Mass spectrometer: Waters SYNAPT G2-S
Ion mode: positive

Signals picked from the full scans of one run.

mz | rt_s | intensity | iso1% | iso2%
527.049 | 251 | 5.9e2 | - | -
411.163 | 251 | 5.5e2 | - | -
1030.888 | 251 | 3.3e2 | 152 | -
123.117 | 251 | 3.2e2 | - | -
341.243 | 252 | 2.1e3 | - | -
210.111 | 252 | 1.9e3 | - | -
194.116 | 252 | 1.6e3 | - | -
149.060 | 252 | 7.5e2 | - | -
147.117 | 252 | 6.8e2 | - | -
171.150 | 252 | 6.4e2 | - | -
281.096 | 252 | 3.3e2 | - | -
151.112 | 253 | 1.1e3 | - | -
647.272 | 253 | 9.1e2 | 42 | -
276.196 | 253 | 8.0e2 | - | -
665.285 | 253 | 6.5e2 | - | -
222.150 | 253 | 4.3e2 | - | -
251.162 | 255 | 4.3e3 | 18 | -
403.139 | 255 | 5.0e2 | - | -
175.149 | 255 | 5.0e2 | - | -
372.238 | 256 | 4.6e3 | 22 | -
264.121 | 256 | 7.9e2 | - | -
191.143 | 258 | 3.8e3 | 24 | -
485.192 | 258 | 2.2e3 | - | -
173.133 | 258 | 1.7e3 | - | -
385.184 | 258 | 8.5e2 | - | -
310.163 | 258 | 6.5e2 | - | -
691.548 | 258 | 4.9e2 | - | -
407.168 | 260 | 4.3e3 | 21 | -
301.071 | 260 | 1.5e3 | - | -
367.176 | 260 | 1.4e3 | - | -
209.154 | 260 | 1.1e3 | - | -
109.066 | 260 | 8.0e2 | - | -
249.148 | 260 | 7.8e2 | - | -
334.205 | 260 | 5.0e2 | - | -
371.204 | 260 | 4.6e2 | - | -
217.123 | 260 | 3.6e2 | - | -
308.148 | 261 | 5.0e3 | - | -
237.147 | 261 | 3.4e3 | 14 | -
789.280 | 261 | 1.5e3 | - | -
207.100 | 261 | 1.4e3 | - | -
394.222 | 261 | 1.2e3 | - | -
476.192 | 261 | 1.2e3 | - | -
293.137 | 261 | 1.1e3 | - | -
167.107 | 261 | 1.1e3 | - | -
231.137 | 261 | 7.6e2 | - | -
130.050 | 261 | 7.5e2 | - | -
249.110 | 261 | 6.6e2 | - | -
195.138 | 261 | 5.9e2 | - | -
135.081 | 261 | 4.1e2 | - | -
417.157 | 261 | 3.8e2 | - | -
164.037 | 261 | 3.7e2 | - | -
179.144 | 261 | 3.4e2 | - | -
193.123 | 262 | 5.7e2 | - | -
175.112 | 262 | 3.8e2 | - | -
521.130 | 262 | 3.5e2 | - | -
323.184 | 262 | 3.4e2 | - | -
299.128 | 263 | 1.7e3 | - | -
268.155 | 263 | 1.3e3 | - | -
301.224 | 263 | 1.1e3 | - | -
281.118 | 263 | 1.0e3 | - | -
250.145 | 263 | 6.0e2 | - | -
240.160 | 263 | 4.5e2 | - | -
628.775 | 263 | 4.5e2 | - | -
586.288 | 263 | 3.5e2 | - | -
397.183 | 263 | 3.3e2 | - | -
379.136 | 264 | 1.9e3 | - | -
768.277 | 264 | 9.2e2 | - | -
226.076 | 264 | 6.5e2 | - | -
151.112 | 264 | 6.2e2 | - | -
290.138 | 264 | 5.4e2 | - | -
294.131 | 264 | 5.3e2 | - | -
321.166 | 264 | 4.4e2 | - | -
328.212 | 264 | 4.0e2 | - | -
263.127 | 264 | 3.7e2 | - | -
133.065 | 264 | 3.3e2 | - | -
864.058 | 265 | 5.0e2 | - | -
291.121 | 266 | 1.0e3 | - | -
205.123 | 266 | 7.8e2 | - | -
259.097 | 266 | 7.4e2 | - | -
497.069 | 266 | 4.5e2 | - | -
273.112 | 266 | 3.7e2 | - | -
864.444 | 267 | 1.1e3 | - | -
279.157 | 267 | 6.9e2 | - | -
768.501 | 267 | 5.6e2 | - | -
987.499 | 267 | 5.3e2 | - | -
691.552 | 267 | 4.3e2 | - | -
221.154 | 267 | 3.8e2 | - | -
203.144 | 267 | 3.4e2 | - | -
253.142 | 267 | 3.4e2 | - | -
628.685 | 268 | 5.9e2 | - | -
247.132 | 269 | 5.7e2 | - | -
221.116 | 269 | 3.6e2 | - | -
364.139 | 270 | 3.5e3 | 22 | -
265.143 | 270 | 2.6e3 | - | -
277.047 | 270 | 2.5e3 | - | -
458.203 | 270 | 2.0e3 | 26 | -
239.059 | 270 | 1.9e3 | - | -
223.095 | 270 | 1.4e3 | - | -
325.213 | 270 | 1.4e3 | - | -
188.107 | 270 | 1.3e3 | - | -
